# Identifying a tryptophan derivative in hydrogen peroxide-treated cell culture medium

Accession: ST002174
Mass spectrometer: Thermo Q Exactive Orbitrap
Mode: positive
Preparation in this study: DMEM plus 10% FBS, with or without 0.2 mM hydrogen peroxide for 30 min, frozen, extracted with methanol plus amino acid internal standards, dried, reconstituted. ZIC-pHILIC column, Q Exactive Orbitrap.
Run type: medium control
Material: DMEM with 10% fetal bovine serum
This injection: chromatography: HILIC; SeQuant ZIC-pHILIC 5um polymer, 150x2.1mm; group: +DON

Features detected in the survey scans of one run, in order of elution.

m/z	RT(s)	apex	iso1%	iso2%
260.1483	204	1.2e5	-	-
114.0552	204	1.1e5	-	-
246.1330	204	1.1e5	-	-
257.1487	204	1.0e5	-	-
209.1170	204	1.0e5	-	-
292.1746	204	1.0e5	-	-
213.1230	204	1.0e5	-	-
157.1690	204	9.9e4	-	-
244.1535	204	9.5e4	-	-
283.1536	204	9.4e4	-	-
185.1281	204	9.3e4	-	-
201.1593	204	9.3e4	-	-
111.0919	204	9.1e4	-	-
210.1121	204	8.9e4	-	-
100.1125	204	8.9e4	-	-
225.1118	204	8.7e4	-	-
305.1560	204	8.3e4	-	-
264.0793	204	8.2e4	-	-
200.1276	204	8.0e4	-	-
268.0564	204	7.9e4	-	-
202.0493	204	7.5e4	-	-
149.0959	204	7.2e4	-	-
107.0495	205	3.5e5	-	-
166.0860	205	3.1e5	-	-
402.2111	205	2.9e5	-	-
282.1361	205	2.8e5	-	-
342.2628	205	2.3e5	-	-
125.0710	205	2.0e5	-	-
207.1225	205	1.7e5	-	-
171.1014	205	1.6e5	-	-
220.0959	205	1.5e5	-	-
202.1434	205	1.3e5	-	-
261.0684	205	1.2e5	-	-
109.0651	205	1.1e5	-	-
196.0961	205	1.1e5	-	-
151.1226	205	1.0e5	-	-
125.0961	205	1.0e5	-	-
183.1125	205	9.1e4	-	-
154.0858	205	8.8e4	-	-
400.2433	205	7.3e4	-	-
188.1390	205	6.8e4	-	-
239.2138	207	4.9e5	-	-
256.2474	207	3.2e5	-	-
161.0740	207	1.7e5	-	-
225.9473	209	2.6e5	-	-
212.0196	209	1.6e5	-	-
142.1225	209	8.4e4	-	-
194.0834	209	7.2e4	-	-
186.1119	210	1.8e5	-	-
304.9146	210	1.8e5	-	-
250.0502	210	1.8e5	-	-
354.1436	210	1.7e5	-	-
160.1329	210	1.6e5	-	-
174.0911	210	1.6e5	-	-
212.0385	210	1.0e5	-	-
133.0793	210	8.9e4	-	-
236.0724	210	7.4e4	-	-
205.1695	210	5.8e4	-	-
744.5880	210	4.9e4	-	-
199.0746	210	4.5e4	-	-
133.8432	210	3.6e4	-	-
238.1641	212	4.2e5	-	-
239.0301	212	3.0e5	-	-
300.9911	212	2.5e5	25	19
166.0971	212	1.3e5	-	-
307.1142	212	1.1e5	-	-
216.1338	212	1.0e5	-	-
292.1070	212	8.5e4	-	-
904.7893	212	5.3e4	-	-
194.3750	212	5.3e4	-	-
345.6993	212	5.2e4	-	-
272.2573	212	5.2e4	-	-
148.0965	212	5.2e4	-	-
354.4082	212	5.1e4	-	-
461.6267	212	4.8e4	-	-
263.0804	212	4.5e4	-	-
158.0810	212	3.9e4	-	-
219.9493	213	2.0e5	-	-
191.1385	213	1.5e5	-	-
123.0404	213	1.5e5	-	-
150.0547	213	1.3e5	-	-
191.0914	213	1.1e5	-	-
216.0795	213	8.9e4	-	-
218.1073	213	8.7e4	-	-
214.1551	213	8.5e4	-	-
195.4515	213	7.5e4	-	-
195.8795	213	6.7e4	-	-
144.9273	213	5.9e4	-	-
233.0041	213	5.0e4	-	-
772.6207	213	4.9e4	-	-
208.0751	213	3.9e4	-	-
134.0633	213	3.7e4	-	-
192.1226	215	2.3e5	-	-
215.9776	215	1.6e5	-	-
285.1323	215	8.8e4	-	-
355.1474	215	3.8e4	-	-
204.0685	215	3.8e4	-	-
192.0653	215	3.7e4	-	-
135.1014	216	1.1e5	-	-
222.0036	216	9.9e4	-	-
